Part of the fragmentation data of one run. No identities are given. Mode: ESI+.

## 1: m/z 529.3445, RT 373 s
529.348 (100), 121.066 (82), 177.116 (47), 254.134 (46), 413.261 (44), 373.224 (43), 85.103 (40), 279.210 (39), 494.817 (38), 526.285 (38), 253.154 (36), 223.170 (35), 493.350 (35), 191.093 (34), 247.206 (33), 154.060 (32), 451.225 (32), 526.646 (31), 415.281 (30), 527.339 (30), 133.089 (29), 147.079 (29)

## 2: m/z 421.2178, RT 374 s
341.266 (100), 342.272 (35), 419.278 (13), 285.196 (12), 369.154 (11), 203.049 (10), 341.305 (9), 125.135 (9), 232.106 (8), 240.142 (8), 293.154 (8), 121.100 (8), 171.111 (7), 347.280 (7), 419.175 (7), 115.057 (7), 237.206 (7), 322.131 (7), 366.157 (7), 406.298 (7), 253.139 (7), 342.137 (7)

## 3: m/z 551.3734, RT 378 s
227.199 (100), 117.091 (94), 447.293 (69), 389.249 (68), 331.208 (61), 173.117 (58), 390.252 (51), 307.211 (47), 387.231 (44), 549.336 (41), 115.076 (39), 505.334 (36), 81.032 (35), 548.379 (33), 445.280 (31), 191.126 (30), 228.206 (29), 231.155 (28), 332.212 (28), 503.319 (27), 175.130 (27), 347.245 (26)

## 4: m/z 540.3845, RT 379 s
173.154 (100), 115.111 (68), 173.118 (66), 175.133 (64), 117.090 (54), 231.158 (46), 249.169 (44), 174.121 (35), 115.076 (35), 231.195 (34), 233.175 (34), 99.081 (34), 133.086 (33), 118.096 (30), 309.229 (28), 251.188 (27), 367.266 (22), 289.198 (18), 174.153 (17), 177.109 (17), 270.192 (17), 115.056 (15)

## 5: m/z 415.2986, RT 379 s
415.301 (100), 319.285 (25), 248.172 (19), 189.034 (17), 311.124 (16), 107.086 (15), 173.102 (14), 300.023 (14), 407.752 (14), 117.101 (13), 187.011 (13), 307.216 (13), 297.179 (13), 286.114 (12), 298.189 (12), 95.079 (11), 109.066 (11), 147.101 (11), 169.015 (11), 169.045 (11), 217.119 (11), 115.063 (11)

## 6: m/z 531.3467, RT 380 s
529.356 (100), 451.367 (87), 529.318 (75), 413.259 (61), 497.324 (60), 353.251 (56), 171.116 (49), 275.149 (49), 452.306 (49), 467.716 (49), 481.002 (49), 237.075 (45), 149.987 (43), 411.314 (43), 517.270 (43), 178.113 (40), 311.149 (40), 345.214 (40), 379.108 (40), 414.267 (40), 450.246 (40), 173.084 (39)

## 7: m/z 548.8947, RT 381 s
115.076 (100), 389.248 (79), 447.291 (70), 117.091 (68), 173.116 (63), 445.271 (63), 387.237 (61), 473.342 (56), 505.333 (47), 390.256 (46), 503.318 (46), 310.216 (45), 469.377 (42), 451.367 (41), 175.112 (38), 332.211 (35), 547.312 (35), 429.282 (34), 135.115 (30), 541.398 (30), 423.296 (30), 166.133 (29)

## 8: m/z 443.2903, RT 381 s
363.311 (100), 364.315 (57), 117.091 (25), 441.261 (22), 195.118 (20), 177.116 (20), 133.081 (19), 89.060 (18), 153.091 (18), 99.081 (16), 253.123 (16), 248.116 (16), 106.061 (15), 135.117 (15), 183.103 (15), 196.120 (15), 331.165 (15), 81.066 (14), 365.316 (14), 239.121 (14), 258.957 (14), 363.249 (14)

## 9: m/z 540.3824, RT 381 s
173.117 (100), 115.075 (99), 117.090 (77), 133.084 (58), 233.174 (58), 231.156 (57), 367.263 (49), 174.128 (44), 145.105 (39), 175.132 (34), 191.127 (31), 173.155 (30), 97.068 (29), 101.097 (29), 177.113 (29), 251.180 (29), 483.349 (28), 365.253 (28), 143.107 (26), 183.101 (25), 425.312 (24), 249.147 (23)

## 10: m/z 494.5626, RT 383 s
494.564 (100), 270.313 (12), 431.768 (12), 159.116 (12), 315.187 (11), 177.123 (10), 187.029 (10), 181.080 (10), 137.096 (10), 143.114 (10), 195.119 (10), 477.325 (10), 99.086 (9), 243.156 (9), 268.294 (9), 121.047 (9), 127.107 (9), 133.083 (9), 233.153 (9), 443.353 (9), 122.070 (9), 217.145 (9)

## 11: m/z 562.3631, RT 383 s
562.366 (100), 447.284 (36), 301.711 (33), 340.660 (25), 179.121 (24), 187.119 (23), 272.170 (22), 291.189 (22), 165.125 (21), 281.182 (21), 307.212 (21), 175.129 (21), 559.230 (21), 503.291 (20), 559.367 (20), 165.087 (20), 267.183 (20), 117.094 (19), 134.089 (18), 354.100 (18), 257.826 (18), 345.201 (18)

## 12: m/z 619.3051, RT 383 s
619.307 (100), 117.091 (37), 499.357 (20), 617.418 (17), 115.109 (17), 173.152 (14), 118.095 (13), 234.176 (10), 133.088 (9), 101.097 (8), 115.075 (7), 233.176 (6), 221.139 (6), 545.568 (6), 231.192 (6), 149.064 (5), 500.367 (5), 453.220 (5), 561.392 (5), 309.117 (5), 326.192 (5), 500.307 (5)

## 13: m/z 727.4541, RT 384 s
727.456 (100), 641.351 (12), 167.097 (7), 393.265 (7), 656.410 (6), 135.073 (6), 235.018 (6), 369.241 (6), 397.307 (6), 117.093 (6), 149.088 (6), 185.123 (6), 187.998 (6), 692.350 (6), 708.480 (6), 724.962 (6), 724.458 (5), 255.225 (5), 457.201 (5), 575.286 (5), 175.131 (5), 185.049 (5)

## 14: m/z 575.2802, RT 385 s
575.278 (100), 495.387 (28), 573.384 (17), 121.104 (14), 133.088 (14), 171.079 (14), 407.269 (14), 485.355 (13), 125.103 (13), 465.263 (13), 237.098 (12), 255.230 (12), 257.114 (12), 455.253 (11), 163.082 (11), 293.207 (11), 300.181 (11), 538.387 (11), 568.347 (11), 149.093 (11), 281.180 (11), 438.227 (11)

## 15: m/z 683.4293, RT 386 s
683.432 (100), 679.481 (11), 681.435 (11), 598.321 (9), 451.319 (8), 261.224 (8), 479.560 (8), 605.422 (8), 526.344 (8), 561.386 (8), 584.437 (8), 597.330 (8), 606.427 (8), 109.068 (8), 243.119 (8), 621.405 (8), 339.196 (7), 600.474 (7), 601.466 (7), 367.216 (7), 680.918 (7), 269.081 (7)

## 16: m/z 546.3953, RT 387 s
468.387 (100), 529.378 (94), 247.208 (92), 544.390 (86), 291.226 (80), 127.150 (70), 133.086 (70), 543.395 (64), 379.211 (62), 305.160 (59), 123.125 (56), 179.108 (56), 289.233 (56), 292.201 (56), 317.167 (56), 528.366 (55), 179.140 (53), 370.195 (53), 403.230 (53), 283.258 (52), 530.380 (52), 125.095 (50)

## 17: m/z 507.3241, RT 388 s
507.328 (100), 429.321 (45), 430.321 (12), 135.115 (10), 211.170 (8), 421.216 (7), 101.063 (7), 139.121 (7), 184.073 (7), 501.327 (7), 229.169 (7), 366.293 (7), 176.136 (6), 269.225 (6), 89.062 (6), 233.072 (6), 475.270 (6), 501.846 (6), 165.092 (6), 239.132 (6), 222.121 (6), 444.155 (6)

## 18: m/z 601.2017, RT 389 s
601.203 (100), 177.113 (14), 347.168 (12), 381.104 (11), 429.249 (11), 518.438 (11), 261.105 (11), 137.134 (10), 498.799 (10), 147.107 (10), 271.065 (10), 450.325 (10), 464.272 (10), 479.171 (10), 175.128 (9), 300.157 (9), 386.255 (9), 231.111 (9), 519.380 (9), 581.383 (9), 590.358 (9), 168.110 (9)

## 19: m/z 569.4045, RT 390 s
117.092 (100), 173.118 (98), 115.075 (71), 251.187 (57), 175.132 (49), 539.376 (41), 193.145 (39), 133.085 (37), 99.080 (35), 367.267 (34), 103.041 (34), 241.172 (33), 291.216 (32), 553.431 (24), 191.129 (22), 118.090 (21), 261.185 (21), 295.692 (21), 116.086 (20), 457.193 (20), 233.170 (20), 108.088 (19)

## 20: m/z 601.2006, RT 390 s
601.205 (100), 479.166 (22), 518.374 (19), 160.123 (18), 519.380 (18), 163.077 (17), 513.345 (17), 133.085 (17), 233.075 (16), 443.153 (15), 141.094 (13), 321.191 (13), 363.174 (13), 381.088 (13), 305.146 (13), 89.062 (13), 599.351 (13), 516.277 (12), 159.104 (12), 584.435 (12), 598.451 (12), 165.079 (12)

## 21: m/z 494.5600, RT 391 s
494.565 (100), 270.314 (24), 133.088 (10), 327.199 (8), 414.171 (8), 394.249 (7), 446.782 (7), 205.083 (6), 177.112 (6), 196.150 (6), 281.134 (6), 301.173 (6), 327.226 (6), 354.288 (6), 191.107 (6), 348.673 (6), 89.059 (5), 139.114 (5), 171.119 (5), 265.156 (5), 127.109 (5), 228.217 (5)

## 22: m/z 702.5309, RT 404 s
702.532 (100), 133.084 (31), 685.504 (24), 177.113 (20), 191.123 (20), 341.155 (19), 239.148 (18), 487.274 (18), 605.409 (18), 183.225 (17), 591.355 (17), 698.984 (17), 700.543 (17), 221.142 (17), 445.242 (17), 127.147 (16), 179.132 (16), 185.212 (16), 223.131 (16), 317.230 (16), 361.225 (16), 123.122 (16)

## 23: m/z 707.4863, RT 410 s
707.490 (100), 705.418 (6), 367.206 (6), 586.681 (5), 255.236 (5), 465.280 (5), 117.094 (5), 704.458 (5), 170.993 (5), 229.036 (5), 231.093 (5), 233.122 (5), 403.896 (5), 705.353 (5), 309.282 (4), 461.298 (4), 123.122 (4), 601.197 (4), 660.872 (4), 283.267 (4), 369.172 (4), 383.169 (4)

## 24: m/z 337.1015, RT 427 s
337.106 (100), 322.030 (13), 335.218 (11), 321.247 (11), 311.181 (10), 277.198 (9), 303.299 (9), 223.096 (9), 335.192 (9), 222.074 (8), 309.269 (8), 335.280 (8), 235.198 (7), 247.198 (7), 321.166 (6), 321.209 (6)

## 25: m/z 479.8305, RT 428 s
133.086 (100), 89.059 (89), 373.209 (77), 329.301 (68), 177.110 (58), 287.153 (57), 199.095 (52), 471.327 (52), 377.214 (47), 205.072 (46), 285.283 (46), 210.125 (44), 308.734 (44), 401.181 (43), 241.249 (42), 373.238 (40), 373.702 (40), 479.835 (40), 166.090 (39), 468.840 (39), 468.865 (38), 362.720 (37)

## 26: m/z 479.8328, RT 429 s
133.084 (100), 177.116 (76), 377.212 (74), 471.820 (67), 291.081 (64), 173.156 (62), 89.060 (61), 373.216 (61), 179.111 (59), 471.317 (58), 173.083 (56), 182.994 (55), 241.124 (51), 254.140 (50), 371.227 (50), 403.228 (50), 427.135 (50), 83.086 (48), 90.065 (48), 134.084 (48), 189.023 (48), 446.724 (48)

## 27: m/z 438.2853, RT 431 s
438.289 (100), 133.084 (46), 409.250 (28), 133.099 (23), 85.100 (22), 249.159 (22), 254.144 (22), 419.216 (22), 140.057 (21), 177.110 (20), 335.178 (20), 393.171 (20), 225.105 (19), 280.233 (19), 393.207 (19), 283.168 (18), 354.172 (18), 233.068 (18), 251.203 (18), 267.154 (17), 191.176 (16), 435.785 (16)

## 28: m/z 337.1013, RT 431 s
337.103 (100), 335.214 (14), 142.087 (11), 335.262 (11), 303.118 (10), 335.174 (8), 335.291 (8), 268.151 (7), 237.111 (6), 317.132 (6)

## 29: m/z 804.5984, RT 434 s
173.151 (100), 804.604 (53), 233.164 (42), 429.273 (41), 174.146 (38), 175.133 (38), 290.150 (32), 133.088 (31), 306.187 (30), 787.585 (29), 81.031 (28), 181.115 (27), 269.169 (26), 115.111 (26), 248.160 (26), 115.080 (25), 559.311 (25), 671.136 (25), 177.106 (24), 369.264 (24), 177.124 (23), 117.092 (23)

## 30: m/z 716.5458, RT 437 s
716.551 (100), 699.526 (31), 117.090 (31), 133.087 (26), 332.761 (23), 115.078 (22), 601.433 (20), 632.435 (20), 656.507 (19), 368.232 (18), 652.937 (18), 444.832 (18), 133.067 (17), 173.163 (17), 286.316 (17), 674.396 (16), 233.182 (16), 697.491 (16), 654.357 (15), 184.070 (15), 291.217 (15), 295.258 (15)

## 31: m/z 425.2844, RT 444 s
425.285 (100), 116.112 (9), 391.172 (9), 207.022 (8), 307.084 (8), 347.284 (8), 414.213 (8), 347.329 (7), 348.322 (7), 414.251 (7), 233.221 (7), 415.247 (7), 423.186 (7), 111.116 (6), 422.715 (6), 393.330 (5), 180.011 (5), 384.942 (5), 407.315 (5), 365.144 (5), 251.061 (4), 257.134 (4)

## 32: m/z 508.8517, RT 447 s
219.169 (100), 508.857 (100), 379.232 (94), 460.295 (94), 111.116 (91), 188.102 (91), 367.286 (91), 133.084 (88), 134.091 (88), 395.255 (88), 460.804 (88), 165.159 (85), 183.207 (82), 211.241 (82), 270.318 (82), 284.342 (82), 89.060 (79), 457.821 (79), 95.044 (76), 103.078 (76), 334.172 (76), 113.134 (71)

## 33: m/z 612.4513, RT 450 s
117.091 (100), 175.131 (89), 233.174 (57), 115.112 (41), 173.152 (41), 349.257 (16), 118.093 (15), 115.074 (15), 99.080 (13), 231.195 (13), 289.247 (11), 116.114 (10), 234.175 (10), 291.219 (10), 425.307 (9), 488.323 (9), 101.097 (8), 174.159 (8), 176.138 (8), 350.266 (8), 173.117 (8), 309.214 (8)

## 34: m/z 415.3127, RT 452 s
117.092 (100), 115.110 (65), 175.132 (60), 173.153 (33), 233.178 (33), 174.154 (29), 413.272 (22), 102.099 (19), 135.108 (19), 161.049 (19), 407.298 (19), 99.081 (18), 239.965 (18), 291.206 (17), 407.242 (17), 231.193 (15), 291.234 (15), 292.213 (15), 382.336 (15), 157.120 (15), 174.901 (15), 183.142 (15)

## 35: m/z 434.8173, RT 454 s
173.153 (100), 115.111 (65), 231.202 (47), 81.032 (37), 339.278 (28), 117.088 (24), 214.161 (23), 389.260 (20), 273.167 (19), 274.169 (17), 416.021 (17), 191.160 (17), 250.184 (17), 116.112 (16), 174.158 (16), 309.230 (16), 387.262 (16), 175.138 (15), 215.119 (15), 249.195 (15), 329.192 (15), 387.231 (15)

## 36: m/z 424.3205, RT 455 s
117.091 (100), 115.111 (94), 175.133 (76), 173.153 (66), 233.175 (41), 231.195 (18), 99.080 (17), 81.032 (17), 291.218 (17), 289.243 (16), 251.186 (14), 174.160 (13), 116.113 (13), 135.104 (12), 101.096 (12), 157.118 (10), 192.166 (10), 115.076 (9), 367.270 (9), 185.145 (8), 247.193 (7), 289.194 (7)

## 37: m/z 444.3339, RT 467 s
117.091 (100), 175.133 (47), 115.111 (31), 233.175 (27), 173.153 (26), 176.135 (15), 115.075 (11), 118.095 (9), 291.216 (8), 349.259 (7), 251.183 (6), 309.227 (5), 234.178 (5), 157.122 (5), 173.119 (5), 174.159 (4), 137.101 (4), 77.064 (4), 97.064 (4), 217.183 (4), 116.096 (4), 116.117 (4)

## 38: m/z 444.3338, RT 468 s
117.092 (100), 175.133 (63), 115.112 (30), 173.153 (22), 233.173 (22), 291.218 (19), 115.075 (15), 135.101 (14), 176.145 (13), 97.103 (13), 101.101 (10), 118.095 (9), 157.126 (7), 309.221 (7), 367.278 (6), 152.085 (6), 116.903 (6), 97.066 (6), 249.206 (6), 349.264 (6), 128.152 (5), 174.163 (5)

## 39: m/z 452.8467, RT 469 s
173.154 (100), 117.091 (81), 175.132 (75), 115.112 (69), 233.176 (27), 231.197 (24), 291.218 (20), 101.097 (20), 81.032 (17), 307.246 (15), 115.074 (15), 118.094 (14), 369.260 (12), 174.155 (10), 251.185 (10), 159.134 (10), 97.103 (10), 292.222 (8), 429.284 (8), 135.102 (8), 350.260 (7), 234.172 (7)

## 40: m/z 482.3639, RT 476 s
173.153 (100), 115.111 (94), 175.132 (86), 117.091 (71), 233.175 (39), 231.195 (31), 101.096 (19), 234.179 (19), 81.032 (14), 159.136 (13), 291.216 (11), 367.272 (10), 174.138 (10), 429.284 (10), 115.075 (9), 289.240 (8), 445.309 (8), 349.260 (8), 118.092 (7), 292.215 (7), 347.266 (7), 371.239 (7)

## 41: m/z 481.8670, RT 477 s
173.154 (100), 115.112 (80), 117.091 (75), 175.132 (41), 233.175 (27), 231.197 (19), 81.032 (13), 291.216 (11), 116.116 (8), 115.076 (7), 101.097 (7), 176.137 (7), 251.184 (6), 185.134 (6), 118.095 (5), 234.176 (5), 289.239 (5), 99.082 (5), 347.281 (5), 214.159 (4), 349.259 (4), 371.241 (4)

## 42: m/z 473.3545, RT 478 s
117.091 (100), 175.133 (71), 115.112 (55), 173.154 (40), 233.175 (38), 135.102 (11), 291.215 (11), 101.097 (10), 115.076 (9), 117.115 (8), 99.080 (7), 87.048 (7), 118.097 (7), 365.285 (6), 173.117 (6), 234.177 (5), 465.338 (5), 231.195 (5), 175.165 (5), 159.141 (5), 309.228 (5), 407.302 (5)

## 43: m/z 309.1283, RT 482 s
309.131 (100), 117.091 (11), 290.046 (8), 248.882 (8), 275.199 (8), 200.842 (7), 307.105 (7), 211.215 (7), 223.096 (5), 291.203 (5), 292.942 (3), 284.026 (2)

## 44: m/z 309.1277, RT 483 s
309.128 (100), 256.083 (10), 127.109 (8), 217.165 (8), 189.006 (8), 189.121 (7), 173.154 (6), 200.861 (6), 291.216 (6), 216.881 (5), 306.989 (5), 306.040 (5), 307.369 (3)

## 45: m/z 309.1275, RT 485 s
309.129 (100), 262.067 (8), 288.899 (6), 290.142 (6), 258.863 (5)

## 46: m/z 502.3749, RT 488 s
117.112 (100), 115.133 (60), 175.165 (55), 173.185 (45), 233.218 (29), 291.270 (12), 349.322 (12), 115.097 (12), 234.222 (11), 116.136 (11), 99.101 (11), 176.167 (10), 367.335 (10), 101.115 (10), 425.383 (7), 157.152 (7), 195.161 (7), 118.114 (7), 291.242 (6), 159.163 (6), 407.374 (6), 465.422 (6)

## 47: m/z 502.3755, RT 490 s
117.113 (100), 175.165 (71), 115.133 (42), 173.186 (35), 233.218 (32), 291.269 (17), 115.097 (12), 349.319 (10), 101.113 (8), 135.126 (8), 176.169 (8), 118.116 (7), 231.237 (6), 99.098 (5), 174.186 (5), 425.388 (4), 234.221 (4), 309.286 (4), 483.438 (4), 215.208 (3), 116.137 (3), 159.167 (3)

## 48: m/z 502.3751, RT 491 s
117.113 (100), 175.165 (55), 115.133 (47), 173.186 (34), 233.218 (27), 115.097 (9), 291.269 (9), 176.169 (8), 101.115 (7), 135.128 (5), 349.318 (5), 118.117 (5), 99.100 (4), 174.191 (4), 234.222 (3), 292.275 (3), 116.137 (3), 231.238 (2), 159.167 (2), 425.387 (2), 251.232 (2), 117.137 (2)

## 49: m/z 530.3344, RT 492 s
173.185 (100), 115.130 (74), 233.215 (63), 209.068 (59), 175.168 (49), 291.159 (49), 305.145 (49), 249.110 (48), 207.053 (46), 367.215 (40), 191.055 (39), 423.268 (38), 117.112 (37), 309.141 (36), 367.338 (36), 262.122 (35), 524.429 (35), 205.079 (34), 290.211 (33), 527.952 (33), 174.184 (32), 289.144 (32)

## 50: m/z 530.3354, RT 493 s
530.337 (100), 173.151 (65), 247.047 (53), 115.101 (46), 307.096 (42), 175.135 (40), 249.039 (38), 233.177 (34), 232.015 (32), 347.133 (29), 365.137 (29), 247.069 (28), 251.045 (28), 364.136 (28), 116.116 (27), 191.000 (26), 193.014 (26), 438.792 (26), 161.006 (25), 305.082 (25), 117.093 (24), 160.976 (24)

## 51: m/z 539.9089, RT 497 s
173.153 (100), 117.092 (97), 115.112 (67), 175.133 (50), 233.174 (37), 231.197 (34), 291.216 (20), 101.097 (19), 81.031 (11), 445.314 (11), 99.081 (10), 369.261 (10), 115.077 (10), 255.171 (10), 176.133 (9), 349.255 (9), 465.339 (9), 371.242 (9), 366.286 (9), 214.152 (8), 159.135 (8), 289.237 (8)

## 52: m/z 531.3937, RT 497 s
117.091 (100), 233.176 (66), 173.153 (50), 115.112 (49), 231.200 (23), 115.077 (21), 251.178 (20), 260.170 (20), 176.133 (18), 115.132 (15), 131.101 (15), 157.146 (14), 174.157 (14), 118.090 (14), 291.228 (14), 523.594 (14), 291.336 (13), 101.096 (13), 194.140 (13), 99.079 (12), 135.101 (12), 136.105 (12)

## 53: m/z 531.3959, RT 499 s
117.112 (100), 173.185 (60), 115.133 (46), 175.165 (46), 233.216 (37), 101.115 (17), 292.273 (13), 118.115 (12), 115.095 (12), 174.187 (12), 234.223 (10), 291.276 (8), 99.100 (8), 135.124 (8), 407.382 (7), 309.278 (7), 367.335 (7), 249.107 (7), 349.325 (6), 233.267 (6), 176.168 (6), 251.202 (5)

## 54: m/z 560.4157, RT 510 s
117.090 (100), 175.132 (65), 115.111 (45), 173.152 (39), 233.174 (36), 291.216 (17), 176.134 (15), 231.193 (11), 101.095 (11), 234.178 (10), 118.093 (10), 115.076 (9), 193.141 (8), 159.137 (7), 349.255 (6), 465.345 (6), 135.101 (6), 116.115 (6), 174.156 (5), 231.160 (5), 157.124 (4), 541.391 (4)

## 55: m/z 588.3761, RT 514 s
117.089 (100), 173.151 (68), 115.112 (60), 588.381 (51), 203.097 (39), 175.134 (36), 363.147 (35), 286.171 (32), 543.263 (32), 115.077 (31), 116.114 (31), 233.174 (31), 347.277 (31), 307.104 (30), 209.014 (29), 249.059 (29), 253.061 (29), 555.291 (29), 193.014 (28), 291.208 (28), 305.100 (28), 313.273 (28)

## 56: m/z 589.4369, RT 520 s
117.091 (100), 175.133 (72), 115.112 (68), 173.153 (64), 233.173 (44), 115.077 (20), 231.198 (19), 291.216 (18), 176.135 (18), 118.095 (17), 349.254 (17), 174.157 (14), 159.136 (13), 234.179 (10), 407.303 (9), 523.389 (9), 135.102 (8), 309.228 (8), 116.117 (7), 173.116 (7), 99.080 (7), 425.334 (7)

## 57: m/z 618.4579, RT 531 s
117.091 (100), 115.111 (63), 173.153 (62), 175.132 (60), 233.173 (42), 291.217 (21), 231.195 (14), 174.157 (12), 101.095 (11), 115.077 (10), 349.261 (8), 407.306 (8), 176.136 (7), 118.093 (6), 487.315 (6), 309.224 (6), 234.167 (5), 99.081 (5), 159.137 (5), 367.267 (4), 425.306 (4), 231.158 (4)

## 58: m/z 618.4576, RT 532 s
175.132 (100), 117.092 (100), 115.112 (77), 173.154 (69), 233.175 (56), 231.194 (21), 349.258 (21), 174.154 (17), 115.075 (16), 101.097 (12), 291.215 (11), 176.137 (10), 234.177 (10), 159.138 (9), 116.116 (8), 157.124 (8), 407.299 (8), 135.097 (8), 483.362 (7), 292.220 (6), 217.180 (6), 231.158 (6)

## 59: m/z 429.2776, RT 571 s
429.279 (100), 387.250 (11), 361.173 (8)

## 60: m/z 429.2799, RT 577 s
429.284 (100), 387.223 (20), 376.297 (5)

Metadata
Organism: Homo sapiens
MS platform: maXis
Method: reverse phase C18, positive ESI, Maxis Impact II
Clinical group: healthy
Time: Week 3
Material: skin swab, upper back
Dataset: Lululemon clothes study
Keywords: clothes, beauty
MassIVE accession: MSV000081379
